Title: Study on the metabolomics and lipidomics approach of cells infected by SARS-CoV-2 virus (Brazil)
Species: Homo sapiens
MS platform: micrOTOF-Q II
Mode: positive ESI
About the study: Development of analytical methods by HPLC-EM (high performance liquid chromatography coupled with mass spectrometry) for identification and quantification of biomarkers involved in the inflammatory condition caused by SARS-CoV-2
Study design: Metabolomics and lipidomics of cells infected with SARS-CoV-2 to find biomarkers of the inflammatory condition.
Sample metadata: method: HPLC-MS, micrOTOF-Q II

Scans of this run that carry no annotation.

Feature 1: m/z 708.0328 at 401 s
strong at m/z 603.0327, 647.0132, 648.0127, 690.9983, 692.0054.
medium at m/z 112.0824, 123.0836, 161.0735, 302.0079, 346.0042, 347.0106, 380.9366, 385.0663, 531.3942, 565.9996, 583.4888, 601.0393, 605.2618, 648.1590, 668.3164, 689.0294, 690.0300.

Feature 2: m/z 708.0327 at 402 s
strong at m/z 647.0148, 648.0381, 649.0315, 691.0259, 692.0044.
medium at m/z 97.0819, 112.1011, 114.9476, 141.0979, 167.0707, 258.0273, 259.1633, 282.0071, 302.0648, 314.9636, 344.0247, 359.0018, 416.0427, 451.0406, 603.0067, 689.0142, 693.0091.

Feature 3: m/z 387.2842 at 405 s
strong at m/z 111.0381, 112.0944, 156.0161, 271.2007, 324.0005, 387.2794.
medium at m/z 97.0691, 98.9696, 105.0731, 107.0957, 302.0060, 330.1879, 341.9778, 346.0140.
weak at m/z 99.0615, 102.9447, 205.1807.

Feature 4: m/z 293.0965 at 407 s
strong at m/z 102.0515, 114.0506, 132.0650, 160.0579, 293.0924.
medium at m/z 104.0662, 116.9692, 132.9151, 133.9690, 162.0627.
weak at m/z 115.9492, 133.0830.

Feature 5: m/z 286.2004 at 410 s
strong at m/z 120.0788, 149.0316, 255.0567, 257.0981, 269.7531, 269.8311.

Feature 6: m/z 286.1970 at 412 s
strong at m/z 73.0869, 108.0461, 116.9782, 286.1934.
medium at m/z 119.1087.

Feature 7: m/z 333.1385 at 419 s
strong at m/z 290.1275, 333.1382.
medium at m/z 95.0647, 110.0558, 117.0682, 118.0537, 122.0555, 130.0574, 131.0699, 134.0495, 181.0836, 187.0353, 270.0950, 297.7928, 315.1377, 317.0775, 317.6572, 324.1651.
weak at m/z 86.0914, 231.9314, 297.1227.

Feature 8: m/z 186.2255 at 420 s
strong at m/z 130.1569.
medium at m/z 128.1396, 131.1604.

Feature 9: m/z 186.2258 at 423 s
strong at m/z 130.1569, 186.2229.
medium at m/z 128.1421, 131.1613.
weak at m/z 99.0540.

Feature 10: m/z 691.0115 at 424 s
strong at m/z 102.0587, 132.0606, 141.1131, 243.0012, 302.0251, 346.0117, 347.0102, 348.9975, 380.1895, 477.0271, 582.3127, 585.0004, 592.0292, 603.0266, 647.0289, 648.0097, 688.0454.
medium at m/z 205.9886, 306.9366, 459.9123, 462.2234, 644.9937.

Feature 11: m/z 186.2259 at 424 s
strong at m/z 130.1571, 186.2233.
medium at m/z 128.1399, 131.1609.

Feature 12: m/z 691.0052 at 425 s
strong at m/z 113.1009, 137.0507, 143.0570, 277.9984, 303.0281, 315.0637, 332.9615, 334.1408, 346.0347, 347.0116, 367.9848, 437.2335, 492.8906, 526.0726, 584.0925, 590.5659, 603.0388, 604.0262, 612.0169, 646.0386, 647.0258, 648.0249.

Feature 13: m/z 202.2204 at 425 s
strong at m/z 100.1079, 142.1577, 143.1568.
medium at m/z 184.2068.

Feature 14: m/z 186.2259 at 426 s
strong at m/z 130.1578.
medium at m/z 128.1405, 131.1617.
weak at m/z 81.8684, 123.1077, 132.1643.

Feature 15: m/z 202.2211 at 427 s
strong at m/z 100.1074, 142.1568, 143.1691.
medium at m/z 202.2236.
weak at m/z 101.0417, 101.1068, 103.0509, 119.0554, 125.0327, 142.0538.

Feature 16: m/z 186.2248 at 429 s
strong at m/z 130.1569, 186.2212.
medium at m/z 128.1409, 131.1570.
weak at m/z 133.0542, 163.1047.

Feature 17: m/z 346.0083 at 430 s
strong at m/z 97.0708, 112.0989, 302.0181.
medium at m/z 98.0717, 99.0861, 99.9643, 100.9453, 111.0890, 113.9535, 141.0993, 160.9553, 258.0309, 300.0208, 303.0313.
weak at m/z 101.9568, 110.0947, 127.9936, 129.9896, 156.0979, 189.0402, 272.0990, 326.3237.

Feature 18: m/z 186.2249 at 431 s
strong at m/z 130.1579.
medium at m/z 128.1463, 131.1603.
weak at m/z 128.9673, 129.1268.

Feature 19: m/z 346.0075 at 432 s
strong at m/z 97.0730, 112.0958, 302.0161, 303.0249.
medium at m/z 94.9571, 95.0538, 99.0889, 100.9594, 102.9529, 111.0947, 113.0979, 116.9855, 128.9855, 145.0511, 145.9819, 258.0134, 259.0296, 300.0255.
weak at m/z 114.9287, 116.0666, 133.9830, 283.2159.

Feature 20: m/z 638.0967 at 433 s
strong at m/z 132.0658, 293.0936.
medium at m/z 294.1009, 295.1132.
weak at m/z 101.0489, 112.0583, 113.1082, 114.0525, 160.0553, 265.2639, 292.9330, 296.1802, 305.1157, 307.9031, 346.0004, 347.0444, 374.9229, 453.2124, 538.2690, 580.3105, 601.1761, 603.5376.

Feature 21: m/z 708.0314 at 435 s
strong at m/z 302.0088, 645.0259, 647.0179, 648.0193, 691.0075, 692.0197.
medium at m/z 112.0820, 141.0938, 288.9528, 306.9576, 321.1323, 346.0080, 346.9917, 402.0452, 404.9627, 497.0084, 603.0222, 605.0227, 649.0106, 661.8828, 666.9838, 693.0237.

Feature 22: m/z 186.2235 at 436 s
strong at m/z 130.1575, 186.2220.
medium at m/z 128.1390, 131.1565.
weak at m/z 99.0568, 100.0578, 103.0525, 116.9846, 132.1603, 133.9391.

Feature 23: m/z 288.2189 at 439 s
strong at m/z 105.0552, 118.0589, 132.9571, 216.9765.

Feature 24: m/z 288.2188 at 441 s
strong at m/z 86.0268, 270.2874, 286.0779, 288.2189.
medium at m/z 85.0202, 153.0637, 175.1578, 271.1722, 285.7270, 285.8833.

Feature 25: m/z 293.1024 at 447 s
strong at m/z 86.0519, 101.0411, 102.0467, 114.0478, 116.0517, 132.0641, 133.0648, 160.0642, 291.2595.
medium at m/z 92.9393, 101.1150, 135.1093.
weak at m/z 122.0107, 254.2516.

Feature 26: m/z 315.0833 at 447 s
strong at m/z 47.0612, 95.0770, 105.0047, 251.7815, 302.0867, 309.2777, 311.8174, 313.2714, 313.3896.
medium at m/z 290.7745.

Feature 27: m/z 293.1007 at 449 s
strong at m/z 101.0474, 102.0500, 114.0887, 132.0643, 160.0599, 291.1956.
medium at m/z 115.9496, 277.2973.
weak at m/z 159.8803.

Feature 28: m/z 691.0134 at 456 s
strong at m/z 113.1050, 315.0793, 347.0079, 603.0157, 604.0004, 647.0189, 648.0219.
medium at m/z 155.1297, 262.0473, 279.0908, 342.1951, 343.2350, 343.9694, 346.0076, 368.9902, 383.9725, 440.0335, 480.2076, 504.9181, 591.0320, 604.1235, 614.9689.

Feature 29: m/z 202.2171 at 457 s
strong at m/z 98.0998, 100.1063, 102.0954, 142.1588, 146.1480, 154.0729.
medium at m/z 101.1040, 107.0808, 143.1593.

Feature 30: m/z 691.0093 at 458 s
strong at m/z 346.0161, 347.0358, 367.9812, 573.0124, 603.0380, 647.0162.
medium at m/z 110.0647, 142.8555, 287.1344, 303.0219, 326.1035, 347.2397, 459.9956, 462.1561, 543.0482, 546.4687, 562.0455, 586.4318, 629.9857, 646.2440, 647.1823, 648.0115.

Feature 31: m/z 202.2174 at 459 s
strong at m/z 100.1115, 142.1544.
medium at m/z 101.1030, 124.0704.
weak at m/z 142.0785.

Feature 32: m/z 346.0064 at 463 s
strong at m/z 97.0727, 112.0960, 258.0304, 302.0195, 303.0226, 346.0033.
medium at m/z 98.0787, 99.0998, 100.9476, 101.9584, 111.0933, 116.9345, 125.9894, 128.9856, 130.9977, 132.9860, 156.9972, 171.0211, 184.9515, 259.0399, 293.1919, 300.0132.

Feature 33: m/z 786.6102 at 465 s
strong at m/z 97.0662, 104.0913, 129.1019, 243.0194, 278.9952, 286.1169, 303.0278, 329.1562, 347.0157, 367.2139, 443.3340, 481.8022, 509.9157, 536.9646, 545.2394, 577.6405, 647.0187, 690.9979, 692.0073, 722.0845, 730.0065, 739.9146.

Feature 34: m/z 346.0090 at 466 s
strong at m/z 111.0847, 112.0967, 302.0184.
medium at m/z 97.0699, 99.0868, 115.9773, 132.9818, 160.0089, 170.0283, 258.0227, 259.0589, 300.0555, 303.0198.
weak at m/z 98.0760, 114.9507, 128.9846, 134.9683, 142.9881, 187.1145, 240.0312, 326.2393, 329.1817.

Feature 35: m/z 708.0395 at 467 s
strong at m/z 346.0082, 647.0187, 648.0295, 691.0048, 692.0195.
medium at m/z 102.9672, 115.1393, 130.0470, 293.0963, 302.0120, 315.9864, 339.0353, 348.0121, 401.0467, 510.4927, 511.8459, 603.0297, 635.1338, 645.0055, 649.0197, 669.9946, 689.0170.

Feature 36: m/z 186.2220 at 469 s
strong at m/z 130.1577.
medium at m/z 95.0235, 97.0479, 116.9757, 118.9705, 145.1018.
weak at m/z 102.9629, 117.0849, 131.0272, 134.8921.

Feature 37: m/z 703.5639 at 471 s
strong at m/z 129.1046, 703.5641.
medium at m/z 110.0718, 113.1116, 115.0814, 120.0788, 184.0715, 259.0903, 323.2344, 346.0082, 372.1037, 389.9576, 480.2667, 525.9067, 544.2750, 590.9196, 645.0181, 647.0258, 674.3049, 684.5785, 689.0071, 691.0048.

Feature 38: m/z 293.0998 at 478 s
strong at m/z 102.0444, 114.0517, 132.0650, 160.0574.
medium at m/z 104.0852, 134.0166, 161.1250, 276.2255.
weak at m/z 248.7840.

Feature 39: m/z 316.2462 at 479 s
strong at m/z 316.2449.
medium at m/z 314.2345.
weak at m/z 85.0401, 94.9303, 129.0894, 141.8461, 255.9178, 256.1799, 257.0886, 257.1952, 258.3103, 271.1158, 299.1242, 314.7389.

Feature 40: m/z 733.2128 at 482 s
strong at m/z 346.0081.
medium at m/z 112.0963, 258.0250, 293.1181, 302.0172, 344.0027, 347.0090, 348.0036, 363.0319, 647.0104, 691.0541, 712.9783, 730.5151, 731.5769.
weak at m/z 99.0841, 102.0564, 110.0684, 184.0910, 318.6841, 528.5175, 529.4699, 529.5975.

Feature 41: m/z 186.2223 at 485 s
strong at m/z 130.1571, 186.2199.
medium at m/z 128.1420, 129.1364, 131.1682, 132.1528, 132.8374.
weak at m/z 122.8550, 130.0136, 130.0873.

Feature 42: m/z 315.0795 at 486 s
strong at m/z 94.0541, 98.0893, 105.0649, 115.9724, 155.0091, 256.1172, 257.1798, 264.2983, 278.7587, 279.2331, 296.1958, 313.0750, 313.2259.
medium at m/z 256.9912, 285.7103.

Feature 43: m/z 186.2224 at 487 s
strong at m/z 128.1448, 130.1536.
medium at m/z 99.0624, 109.0944, 117.9820.
weak at m/z 131.8558, 186.2213.

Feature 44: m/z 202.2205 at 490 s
strong at m/z 100.1065, 129.1467, 142.1541.
medium at m/z 133.9292, 143.1753.

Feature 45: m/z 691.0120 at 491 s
strong at m/z 156.1564, 184.0769, 315.0586, 343.3159, 346.0038, 367.9628, 381.9856, 523.4554, 536.9150, 602.9648, 604.0373, 619.2466, 630.0220, 645.0273, 647.0029, 648.0281, 649.0178.
medium at m/z 104.0961, 283.9804, 347.0095, 397.0466, 455.2039.

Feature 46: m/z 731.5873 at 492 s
strong at m/z 346.0087, 668.9998, 712.9827.
medium at m/z 104.0982, 145.1747, 200.8187, 264.9992, 316.1287, 320.1323, 347.0330, 348.0208, 354.9139, 368.0020, 389.9696, 458.9278, 471.0067, 487.9814, 647.0021, 690.9537, 701.7791, 713.9716, 729.9368.

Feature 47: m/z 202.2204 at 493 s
strong at m/z 100.1099, 113.1365, 142.1550.
medium at m/z 86.0857, 91.0466, 95.0514, 101.1105, 102.0935, 114.9438, 118.0476, 129.0490, 144.9447.

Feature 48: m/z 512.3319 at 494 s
strong at m/z 104.1033, 124.9972, 512.3378.
medium at m/z 112.1277, 128.9875, 175.0631, 201.1200, 280.0068, 302.0402, 323.9878, 329.2733, 329.9707, 346.0271, 346.9874, 358.2487, 361.9588, 367.9868, 394.0057, 413.9477, 450.2763.
weak at m/z 132.0033, 510.3161.

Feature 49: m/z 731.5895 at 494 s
strong at m/z 302.0220, 346.0043, 669.0019, 713.0005, 731.5905.
medium at m/z 111.0861, 125.0067, 264.9919, 281.0459, 319.8131, 336.9289, 348.0137, 349.1476, 368.0362, 369.0123, 383.9553, 386.9482, 603.2251, 625.0001, 684.9787, 713.5859, 729.5562.

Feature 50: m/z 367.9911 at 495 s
strong at m/z 88.9340, 109.0984, 140.0610, 251.9820, 263.1923, 264.9812, 266.0113, 278.0587, 280.0027, 323.9951, 324.9963, 351.2299, 353.0706, 366.2561.
medium at m/z 107.0521, 287.1411, 307.1910, 322.3139, 323.0503, 365.7486.

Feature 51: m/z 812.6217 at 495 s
strong at m/z 104.0993, 120.9612, 121.0870, 130.0401, 287.1696, 340.2538, 345.9995, 368.0117, 382.2170, 420.1751, 445.9281, 464.9636, 467.8161, 484.9359, 509.7406, 539.9615, 561.0654, 568.5406, 743.9276, 781.4009, 796.3013, 802.3531.

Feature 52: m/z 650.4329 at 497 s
strong at m/z 650.4379.
medium at m/z 117.1038, 119.0800, 125.0068, 184.0824, 287.2263, 294.1179, 306.0801, 323.9783, 326.1450, 334.0854, 383.9798, 405.9817, 406.9305, 448.8849, 475.4536, 487.1854, 549.3423, 572.8790, 594.0491, 615.3266, 635.3885.

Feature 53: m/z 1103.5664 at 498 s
strong at m/z 184.0829, 529.0768, 669.0392, 758.5654, 759.5751, 1103.5720.
medium at m/z 102.0511, 105.0239, 293.0730, 315.0735, 331.0637, 370.1230, 400.2105, 484.2076, 502.3340, 632.6320, 638.0877, 688.3302, 760.5928, 784.5488, 1033.9775, 1082.6433.

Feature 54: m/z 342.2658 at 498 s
strong at m/z 342.2624.
medium at m/z 240.2234, 298.2119, 299.0249, 300.0312, 305.1388, 307.2514, 325.2542.
weak at m/z 99.0818, 101.9570, 126.9954, 257.0232, 281.9754, 284.1710, 290.2185, 296.8699, 302.0045, 304.8731, 324.9424, 328.2518, 329.0172, 335.8566.

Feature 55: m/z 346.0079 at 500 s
strong at m/z 112.0971, 302.0168.
medium at m/z 95.0551, 97.0728, 98.0891, 99.0841, 111.0918, 112.9902, 116.9878, 159.0135, 258.0180, 259.0257, 303.0220, 344.2679.
weak at m/z 99.9767, 108.9493, 126.9781, 128.9448, 131.9699, 311.1524, 313.2087, 346.0056.

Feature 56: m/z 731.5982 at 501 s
strong at m/z 124.9978, 346.0066, 668.9936, 731.5883.
medium at m/z 120.0741, 184.0709, 302.0987, 315.0639, 331.0558, 344.0024, 368.9977, 380.2330, 443.9355, 566.9738, 625.9916, 667.9971, 669.9943, 685.9696, 711.5577, 713.1276, 714.0043, 729.5770.

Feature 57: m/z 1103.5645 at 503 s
strong at m/z 184.0706, 293.0965, 311.1736, 315.0634, 502.3233, 522.2543, 529.0744, 703.5970, 758.5644, 759.5746, 1087.6302.
medium at m/z 130.0480, 148.0969, 496.3523, 555.2705, 626.5193, 731.5921, 733.2806, 756.5465, 760.5428, 808.5590, 1101.6075.

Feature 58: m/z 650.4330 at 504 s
strong at m/z 650.4343.
medium at m/z 98.9921, 104.0986, 125.0000, 177.0668, 322.0318, 346.0264, 356.9957, 389.2901, 390.2555, 407.0708, 407.9378, 433.8842, 472.3732, 473.3288, 481.7593, 485.0189, 548.0062, 615.2731, 621.9976, 624.1456, 628.0767.

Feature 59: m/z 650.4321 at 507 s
strong at m/z 650.4372.
medium at m/z 98.9837, 117.0662, 124.9990, 184.1094, 346.0071, 386.9721, 394.3361, 395.1971, 410.3324, 416.0291, 434.8795, 443.9254, 479.0236, 513.9763, 537.0267, 557.9856, 577.4311, 620.4809, 635.3746, 648.2589, 648.4180.

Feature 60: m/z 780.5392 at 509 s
strong at m/z 780.5471.
medium at m/z 95.0710, 96.0875, 98.0208, 98.9771, 102.0467, 110.0735, 113.0976, 120.0752, 124.9952, 129.0908, 386.1808, 422.2025, 454.2476, 465.2405, 562.2472, 597.4927, 641.5356, 694.4049, 713.0289, 721.4803, 760.9501.

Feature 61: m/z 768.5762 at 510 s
strong at m/z 768.5853.
medium at m/z 119.0733, 120.1141, 125.0016, 324.8677, 367.2933, 387.1470, 625.5296, 626.5181, 759.5681, 766.5753.
weak at m/z 284.2957, 297.1145, 337.2982, 342.2954, 366.9603, 394.1822, 540.3517, 627.5358, 629.8210, 687.0223, 690.9750.

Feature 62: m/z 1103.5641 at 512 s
strong at m/z 184.0718, 529.0722, 758.5654, 1103.5585.
medium at m/z 468.3319, 528.3703, 534.0831, 655.3969, 703.5912, 712.9736, 755.9734, 758.8508, 759.5723, 760.5784, 761.5448, 780.5476, 781.5242, 812.8405, 813.6261, 830.8959, 991.4058, 1101.5306.

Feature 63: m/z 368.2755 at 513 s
strong at m/z 323.9992, 368.2723.
medium at m/z 94.0483, 109.0905, 117.0697, 119.0786, 264.2720, 265.9756, 280.0224, 299.1610, 306.3007, 309.1803, 311.0298, 325.0466.
weak at m/z 94.8889, 202.0086, 305.9993, 322.2926, 323.6845, 324.1519, 326.1678, 366.0895.
